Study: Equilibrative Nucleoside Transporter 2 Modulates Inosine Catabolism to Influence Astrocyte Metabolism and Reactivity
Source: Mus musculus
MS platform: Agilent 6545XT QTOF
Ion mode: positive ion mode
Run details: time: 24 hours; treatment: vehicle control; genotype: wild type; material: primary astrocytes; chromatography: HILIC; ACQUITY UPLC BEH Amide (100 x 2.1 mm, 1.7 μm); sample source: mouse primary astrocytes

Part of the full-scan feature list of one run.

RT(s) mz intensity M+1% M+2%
508 125.071 3.5e2 - -
508 147.169 3.2e2 - -
508 902.201 3.1e2 - -
509 251.982 3.2e2 - -
509 142.142 2.4e2 - -
509 123.116 2.7e2 - -
510 425.362 3.5e2 - -
510 447.343 2.6e2 - -
511 123.055 3.8e2 - -
511 826.766 4.1e2 - -
512 186.112 2.5e2 - -
513 202.105 3.8e2 - -
514 152.070 3.7e2 - -
517 84.045 3.0e2 - -
517 122.096 5.4e2 - -
518 902.018 3.1e2 - -
518 113.108 4.3e2 - -
518 115.076 4.0e2 - -
518 223.045 3.8e2 - -
518 182.081 3.7e2 - -
518 183.102 3.3e2 - -
519 391.284 3.0e2 - -
520 375.098 3.2e2 - -
520 165.054 2.9e2 - -
520 320.873 2.5e2 - -
520 138.951 4.3e2 - -
520 130.142 3.8e2 - -
520 992.018 3.1e2 - -
521 147.169 2.5e2 - -
522 707.261 4.7e2 - -
522 992.116 2.3e2 - -
523 263.145 7.4e2 - -
523 400.648 5.0e2 - -
523 101.060 4.2e2 - -
523 55.054 3.6e2 - -
524 174.160 8.3e2 - -
524 114.092 4.1e2 - -
525 112.076 3.9e2 - -
525 183.101 3.6e2 - -
525 143.154 3.2e2 - -
